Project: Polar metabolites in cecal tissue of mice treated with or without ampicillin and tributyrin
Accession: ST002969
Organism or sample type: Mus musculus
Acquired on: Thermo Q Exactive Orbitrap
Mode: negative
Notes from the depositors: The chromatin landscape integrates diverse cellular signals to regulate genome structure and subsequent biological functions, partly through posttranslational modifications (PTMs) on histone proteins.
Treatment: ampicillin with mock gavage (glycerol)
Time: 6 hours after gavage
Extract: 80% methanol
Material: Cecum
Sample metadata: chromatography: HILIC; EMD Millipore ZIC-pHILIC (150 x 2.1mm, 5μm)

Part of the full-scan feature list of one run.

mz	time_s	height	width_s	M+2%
303.062	884	6.0e4	13	-
398.099	884	4.4e4	13	-
196.029	884	4.3e4	13	-
239.049	884	3.7e4	15	-
550.100	884	2.6e5	11	5
542.114	884	1.8e5	11	4
538.083	884	1.0e5	13	-
497.143	884	7.6e4	11	-
549.105	884	7.0e4	11	-
619.190	884	6.5e4	11	-
837.198	884	5.1e4	13	-
597.056	884	5.0e4	15	-
536.068	884	4.9e4	11	-
630.203	884	4.9e4	13	-
546.069	884	4.5e4	13	-
609.121	884	3.6e4	11	-
108.043	885	3.3e5	19	-
78.959	885	8.2e4	13	-
395.064	885	5.3e4	21	-
203.067	885	4.8e4	23	-
372.052	885	4.2e4	15	-
718.219	886	8.8e4	15	8
583.094	886	6.9e4	13	-
640.163	886	6.6e4	11	-
569.098	886	6.6e4	13	-
688.172	886	3.7e4	13	22
173.045	887	1.4e5	19	-
293.099	887	1.3e5	17	-
72.009	887	8.2e4	27	-
390.081	887	7.9e4	11	-
382.550	887	7.6e4	15	-
288.053	887	5.8e4	11	-
170.997	887	4.3e4	46	-
766.109	888	3.3e5	15	8
483.043	888	1.2e5	21	6
850.226	888	9.1e4	13	13
482.047	888	6.9e4	21	-
446.076	888	5.1e4	21	-
762.210	888	4.2e4	11	-
477.115	888	3.8e4	15	-
371.083	889	1.3e5	25	-
189.004	889	1.2e5	17	-
378.073	889	1.2e5	21	-
125.900	889	4.0e4	11	-
530.074	890	1.7e5	11	6
838.135	890	8.6e4	11	-
715.102	890	5.2e4	13	-
529.079	890	4.6e4	11	-
59.014	891	2.1e5	13	-
365.036	891	4.8e4	11	-
544.070	891	6.4e4	11	-
529.119	891	5.3e4	13	-
375.038	893	2.9e5	17	-
71.014	893	2.7e5	48	-
367.052	893	1.8e5	23	-
278.998	893	1.6e5	19	-
351.057	893	1.6e5	15	-
112.988	893	1.5e5	21	-
190.036	893	1.4e5	23	-
385.062	893	1.0e5	23	-
102.020	893	8.1e4	23	-
374.041	893	7.3e4	19	-
393.048	893	6.6e4	19	-
391.032	893	3.9e4	17	-
249.055	893	3.7e4	15	-
385.039	893	3.6e4	12	-
521.133	893	6.5e4	12	-
679.195	893	4.0e4	13	-
687.181	893	3.9e4	15	-
142.999	895	2.0e5	21	-
200.025	895	1.8e5	15	-
245.028	895	8.7e4	19	-
132.057	895	6.4e4	15	-
389.073	895	6.1e4	17	-
138.987	895	5.2e4	8	-
342.088	895	4.8e4	19	-
244.032	895	4.6e4	13	-
357.027	895	4.2e4	13	-
463.017	895	2.4e5	13	4
573.091	895	1.4e5	13	7
462.021	895	1.2e5	15	-
675.123	895	7.7e4	12	-
543.062	895	5.4e4	13	-
572.095	895	3.6e4	13	-
107.036	897	2.4e5	8	-
145.052	897	1.1e5	8	-
110.036	897	9.9e4	15	-
68.014	897	6.8e4	12	-
134.036	897	4.9e4	8	-
120.057	897	4.4e4	15	-
90.010	897	4.4e4	17	-
122.036	897	4.3e4	15	-
65.998	897	4.3e4	8	-
278.002	897	4.3e4	17	-
82.030	897	3.7e4	15	-
504.093	897	4.9e4	12	-
202.072	899	4.0e4	13	-
635.145	899	2.6e5	12	8
489.099	899	1.0e5	14	-
651.117	899	9.9e4	12	-
447.076	899	4.4e4	21	-
328.058	901	9.3e4	14	-
421.079	901	4.2e4	15	-
613.161	901	3.0e5	12	10
810.247	901	5.2e4	19	14
481.101	901	4.5e4	17	-
191.056	903	1.5e5	33	-
272.089	903	6.5e4	23	-
288.066	903	5.7e4	17	-
307.114	903	4.4e4	15	-
274.105	903	4.1e4	15	-
431.091	903	3.8e4	14	-
193.035	905	1.9e5	29	-
239.077	905	8.5e4	17	-
121.052	905	6.2e4	12	-
399.095	905	5.4e4	12	-
136.052	905	5.3e4	29	-
324.093	905	4.6e4	17	-
309.076	905	4.6e4	15	-
796.228	905	1.0e5	12	14
451.090	905	6.0e4	14	-
506.089	905	4.9e4	21	-
525.127	905	3.9e4	31	-
111.009	907	2.3e5	10	-
441.106	907	9.7e4	19	15
489.143	907	7.3e4	13	-
498.104	907	4.7e4	15	-
471.116	907	4.5e4	12	-
511.125	907	4.3e4	13	-
267.072	908	2.9e5	19	-
209.013	910	4.9e4	17	-
259.057	910	3.9e4	13	-
122.985	910	3.8e4	19	-
545.154	911	8.4e4	15	7
59.014	912	1.1e5	8	-
268.075	912	3.6e4	15	-
221.067	912	3.4e4	40	-
466.101	913	4.6e4	15	10
111.009	914	2.8e5	6	-
341.109	914	2.0e5	15	-
218.067	914	2.0e5	13	-
73.029	914	1.3e5	21	-
387.114	914	5.3e4	27	-
338.073	914	4.0e4	17	-
88.012	914	3.9e4	12	-
231.062	916	2.3e5	13	-
117.019	916	2.3e5	25	-
158.046	916	1.9e5	15	-
145.988	916	7.6e4	17	-
225.007	916	6.6e4	19	-
329.112	916	6.4e4	13	-
275.089	916	4.9e4	11	-
138.987	916	4.8e4	10	-
587.164	917	4.6e4	21	-
671.229	917	3.7e4	15	-
112.052	918	2.5e5	23	-
124.007	918	2.4e5	11	-
147.043	918	1.9e5	13	-
96.046	918	1.4e5	13	-
202.036	918	1.2e5	15	-
236.023	918	7.7e4	11	-
331.055	918	7.4e4	15	-
131.035	918	6.3e4	23	-
168.028	918	6.0e4	23	-
334.126	918	5.1e4	17	-
235.003	918	4.5e4	98	-
247.094	918	4.5e4	11	-
142.015	918	4.2e4	15	-
134.049	918	4.2e4	10	-
107.067	918	4.1e4	15	-
315.068	918	3.5e4	15	-
488.163	918	3.1e5	17	5
462.070	918	4.8e4	15	-
508.112	918	4.3e4	17	-
541.122	918	4.3e4	17	-
315.081	920	2.1e5	15	-
145.051	920	1.6e5	17	-
72.995	920	1.6e5	17	-
59.014	920	1.3e5	17	-
304.115	920	1.1e5	13	-
151.056	920	6.1e4	13	-
99.045	920	3.9e4	13	-
127.999	920	3.6e4	48	-
246.008	920	3.6e4	15	-
509.040	920	5.8e4	15	-
510.145	920	3.6e4	17	-
60.009	922	1.2e5	230	-
170.046	922	4.6e4	19	-
143.035	922	4.2e4	123	-
203.067	922	3.5e4	11	-
450.107	922	5.6e4	13	-
261.073	924	1.8e5	15	-
119.035	924	1.3e5	100	-
189.060	924	8.5e4	15	-
185.057	924	4.6e4	13	-
111.009	926	3.4e5	15	-
204.051	926	1.4e5	13	-
366.109	926	1.4e5	11	-
359.062	926	7.8e4	21	-
294.993	926	7.2e4	56	-
